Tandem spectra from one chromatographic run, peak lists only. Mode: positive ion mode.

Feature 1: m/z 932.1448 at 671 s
932.144/100
875.711/18
876.714/8
930.630/6
877.712/2
505.339/2
117.092/2
737.506/2
902.098/1
679.455/1
186.121/1
563.368/1
597.497/1
870.743/1
928.747/1
337.162/1
795.548/1
175.132/1

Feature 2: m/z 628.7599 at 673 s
628.757/100
563.370/3
621.410/3
505.344/2
438.289/2
447.292/2
342.221/2

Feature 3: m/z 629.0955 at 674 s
629.094/100
447.291/3
621.433/2
505.321/2
389.251/1

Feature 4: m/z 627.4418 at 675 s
624.035/100
624.381/81
625.382/54
625.322/53
505.339/45
447.295/41
371.240/38
117.092/34
389.253/32
625.901/27

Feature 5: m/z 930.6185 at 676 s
930.619/100
875.708/14
876.714/7
869.753/3
707.458/3
563.385/3
870.763/3
679.462/3
591.371/2
823.536/2
505.337/2
157.124/2
115.074/2
881.593/2
927.744/2
117.092/2
795.549/2
475.291/2

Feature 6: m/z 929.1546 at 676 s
875.710/100
869.760/50
649.416/45
117.091/39
908.124/35
533.331/34
186.126/33
475.287/31
737.502/29
823.537/29
591.368/29
870.768/27
175.133/27
417.246/26
389.256/26
707.443/25
215.145/21
157.125/21

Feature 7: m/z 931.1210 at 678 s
931.120/100
875.710/7
876.710/4
707.460/2
928.643/2
649.411/2
765.490/2
869.752/2
928.141/2
533.329/2
80.950/2
907.613/2
881.572/1
929.142/1
823.534/1
476.291/1
591.376/1
927.733/1

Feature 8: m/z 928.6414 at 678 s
875.716/100
765.501/62
869.763/61
928.645/55
649.414/52
475.288/49
707.461/43
823.530/41
200.120/40
417.246/37
650.417/37
533.337/36
881.585/35
591.366/35
115.078/34
870.757/29
87.043/26
876.716/26

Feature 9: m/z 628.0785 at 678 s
628.078/100
625.375/13
613.079/10
625.298/10

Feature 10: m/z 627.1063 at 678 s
624.034/100
624.378/80
625.389/45
625.316/35
613.070/32
623.379/25
612.750/23

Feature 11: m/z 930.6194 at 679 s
930.620/100
875.711/7
707.458/3
591.378/3
928.651/2
927.746/2
533.333/2
928.135/2
87.045/2
876.729/2
200.122/2
869.769/2
417.247/2
908.122/2
928.734/2
157.124/2
823.518/2
80.950/2

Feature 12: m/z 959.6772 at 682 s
901.730/100
902.728/63
903.736/22
875.713/13
930.611/11
901.616/8
895.774/7
876.734/7
904.733/6

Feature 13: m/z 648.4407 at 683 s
648.441/100
447.291/4
342.223/4

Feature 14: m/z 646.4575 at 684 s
438.274/100

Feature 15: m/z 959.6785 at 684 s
901.728/100
902.729/51
903.729/20
80.948/12
875.718/8
904.747/7
896.774/6
679.461/6
795.542/6
901.577/5
895.782/5

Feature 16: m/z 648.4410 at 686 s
648.442/100
447.297/3
389.254/3
438.291/2
438.792/2
506.333/1
563.377/1
380.246/1
632.429/1

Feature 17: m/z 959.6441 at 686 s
959.640/100
901.728/42
902.729/30
903.733/10
117.093/5
875.709/4
895.779/4
389.251/4
80.950/4
795.548/4
186.129/3
505.333/3
902.644/3
957.663/3
707.453/3
533.325/3
200.119/3
621.410/2

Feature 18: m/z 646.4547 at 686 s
563.375/100
380.249/89
447.284/67
409.262/64
438.288/64
342.227/60
264.274/58

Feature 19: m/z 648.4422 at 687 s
648.441/100
496.335/2
467.803/1
447.296/1
563.382/1
438.292/1

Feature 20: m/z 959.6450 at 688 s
959.640/100
901.725/27
902.734/15
903.732/4
175.133/3
737.491/3
649.415/3
186.119/3
533.331/2
896.778/2
99.080/2
707.452/2
823.543/2
389.250/2
117.095/2
904.732/2
957.664/2
475.282/2

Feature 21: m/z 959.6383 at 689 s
959.639/100
901.727/19
902.733/12
957.163/4
80.949/3
903.730/3
957.657/2
533.333/2
591.363/2
765.498/2
707.456/2
505.333/2
389.246/2
447.292/2
157.125/2
795.541/2
881.572/2
737.499/1

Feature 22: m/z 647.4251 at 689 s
647.427/100
632.089/9
380.250/7
632.417/6
264.267/5
452.782/5
313.195/5
505.332/5
621.419/5
563.374/4
467.805/4

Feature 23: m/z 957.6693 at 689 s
901.729/100
902.728/52
649.411/15
765.496/14
895.785/13
186.127/13
475.289/13
591.374/12
175.132/12
707.461/12
957.656/12
87.045/11
417.248/11
903.734/10
737.503/9
563.374/9
823.544/9
795.550/9

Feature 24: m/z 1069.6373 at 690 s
901.727/100
902.730/59
903.735/18

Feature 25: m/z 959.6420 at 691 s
959.640/100
901.727/17
902.732/11
903.730/3
649.417/2
957.160/2
80.949/2
957.669/2
765.497/2
895.770/2
737.501/2
707.458/1
505.336/1
591.372/1
937.140/1
621.422/1
475.291/1
157.102/1

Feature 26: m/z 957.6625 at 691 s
901.725/100
902.727/40
533.334/16
957.668/13
157.123/13
649.412/13
80.948/12
903.728/10
707.454/10
475.289/9
737.508/9
708.460/8
896.774/8
823.548/7
765.498/7
895.772/7
447.293/6
875.706/6

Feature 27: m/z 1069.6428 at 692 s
901.731/100
902.733/56
903.728/20
901.587/4
904.741/4

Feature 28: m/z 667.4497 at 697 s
667.454/100
667.791/99
667.109/42
666.775/32

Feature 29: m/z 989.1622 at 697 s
989.160/100
902.738/22
927.744/18
901.726/17
928.756/14
135.006/9
935.791/6

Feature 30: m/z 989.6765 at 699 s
989.678/100
927.746/7
901.728/6
902.725/5
935.822/5
928.746/3
623.498/3
475.298/3
959.649/3
903.751/3
987.187/2
87.047/2
929.762/2
591.373/2
99.080/2
987.687/2
533.326/2

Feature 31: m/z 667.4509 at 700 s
667.452/100
409.267/4
651.442/3
510.568/2

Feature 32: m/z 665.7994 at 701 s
651.427/100
651.768/74
136.062/74
467.312/61
423.269/49

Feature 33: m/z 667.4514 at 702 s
667.452/100
651.436/6
652.102/2
651.778/2
417.247/2
505.326/1
481.290/1
510.828/1

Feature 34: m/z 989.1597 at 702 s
989.162/100
901.726/4
927.736/4
823.554/3
986.678/2
902.736/2
928.739/2
649.415/2
987.189/2
591.369/2
157.126/2
703.923/1
766.508/1
533.338/1
765.483/1
929.752/1
679.476/1
417.247/1

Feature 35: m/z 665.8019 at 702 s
651.777/100
652.436/77
438.284/66
186.124/62
563.374/59
467.310/59
651.437/59
652.108/58

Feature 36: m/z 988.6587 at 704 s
988.661/100
927.738/4
928.756/3
649.416/3
986.192/3
881.592/2
902.723/2
901.726/2
986.687/2
157.122/2
765.484/2
823.545/2
533.332/2
591.378/2
929.741/2
824.546/1
475.296/1
621.415/1

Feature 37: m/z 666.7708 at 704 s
666.770/100
438.293/8
651.436/7
651.758/7
452.290/7
652.096/6
409.772/5
331.206/5
380.744/5
621.420/4
409.270/4
505.322/4

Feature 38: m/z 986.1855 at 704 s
927.745/100
902.733/69
901.735/56
175.136/46
869.760/42
157.123/42
707.458/40
766.497/40
986.188/40
533.331/39
87.046/38
928.751/37
621.423/37
99.081/35
475.292/35
823.538/34
603.542/34
929.742/33

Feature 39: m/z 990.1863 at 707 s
990.185/100
988.661/85
901.730/4
927.736/4

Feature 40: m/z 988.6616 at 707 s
988.660/100
927.736/9
928.732/7
901.720/4
795.548/3
902.725/3
707.467/3
929.775/3
823.542/2
870.754/2
965.659/2
287.188/2

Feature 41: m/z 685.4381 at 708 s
685.438/100
683.436/1

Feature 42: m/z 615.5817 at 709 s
615.580/100
612.409/3

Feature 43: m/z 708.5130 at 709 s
551.332/100
663.455/83
607.392/77
495.266/61
664.460/48
608.396/43
496.275/19
552.334/15
439.205/11
665.467/11
708.520/10
609.402/6
705.466/6
705.803/5
706.484/5

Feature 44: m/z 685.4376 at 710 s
685.438/100

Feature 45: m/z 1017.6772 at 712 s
1017.682/100
902.734/11
901.729/8
895.777/6
953.771/6
135.002/6
896.778/5

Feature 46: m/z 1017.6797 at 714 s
1017.680/100
901.732/6
881.743/4
99.081/3
823.551/3
87.045/3
895.775/3
135.004/3
674.261/2

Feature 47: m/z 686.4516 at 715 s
686.449/100
671.125/5
671.788/4
683.431/3
481.305/3
670.783/2
452.284/2
380.252/2

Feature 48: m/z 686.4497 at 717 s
686.452/100
671.109/5
559.516/3
683.422/3
671.453/3
670.779/2

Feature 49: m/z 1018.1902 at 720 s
1018.186/100
901.719/5
157.121/3
1015.211/3
99.081/3
559.520/3
882.762/3
1016.223/3
883.770/3
895.773/2

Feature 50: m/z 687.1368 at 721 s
687.137/100
685.438/20
409.269/2
496.334/2
679.463/1
447.291/1
186.121/1
559.521/1
467.309/1
554.369/1
671.450/1

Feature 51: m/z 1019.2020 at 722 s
1019.204/100
1017.687/76
953.758/5
135.003/4
881.768/4
901.732/4
895.789/3

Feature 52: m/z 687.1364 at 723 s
687.137/100
685.436/13
186.123/2
496.346/2
679.458/1
671.448/1
409.268/1
409.774/1
438.795/1
467.312/1

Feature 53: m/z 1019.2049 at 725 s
1019.211/100
1017.685/31
953.758/5

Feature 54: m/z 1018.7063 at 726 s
1018.704/100
117.089/4
902.735/3

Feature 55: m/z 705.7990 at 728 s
705.800/100
686.805/15
687.469/11
687.140/9
690.469/8
691.139/5
690.801/4

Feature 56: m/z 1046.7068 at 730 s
1046.703/100
909.789/13
910.794/11
226.952/9
907.764/8
875.722/6
908.778/5
980.774/4

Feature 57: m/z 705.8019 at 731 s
705.798/100
690.469/9
690.130/5
686.808/3
687.137/3
690.801/3
703.487/3

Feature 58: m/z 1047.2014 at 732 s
1047.206/100
909.790/10
910.797/9
980.767/4
908.778/4
825.690/3
823.544/3
1044.224/3

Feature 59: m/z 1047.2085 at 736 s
1047.206/100
909.786/24
910.781/13
911.796/8
1044.716/8
135.007/8
216.921/5
907.772/5

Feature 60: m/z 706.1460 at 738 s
706.145/100
380.247/4
690.464/3

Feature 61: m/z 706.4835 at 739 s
706.483/100
496.321/3
467.812/2
467.301/2

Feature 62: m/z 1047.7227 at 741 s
1047.722/100
909.792/21
910.788/12
135.004/7
979.778/6
911.791/5

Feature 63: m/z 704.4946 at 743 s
409.270/100
438.293/79
496.333/68

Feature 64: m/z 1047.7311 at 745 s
1047.725/100
910.791/13
909.788/13
980.783/9
907.772/8
825.702/7
908.760/7
979.761/6

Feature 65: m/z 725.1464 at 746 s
725.148/100
685.441/17
707.155/10
686.438/10
706.149/8
709.468/8
706.835/7
706.481/5
710.151/5

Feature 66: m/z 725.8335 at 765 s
725.832/100
686.441/7
685.435/6
467.302/2

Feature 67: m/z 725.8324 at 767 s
725.830/100
685.424/6
686.446/4

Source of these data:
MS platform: maXis
Study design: Untargeted metabolomics of a wide range of commercial cheeses from the Global FoodOmics project, extracted with ethanol. The design compares cheese types and styles, with blanks and standards as controls.
Run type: blank
Method: C18 RP-UHPLC, positive, maXis Impact
Dataset: GFOP - Food - Plate7 cheese
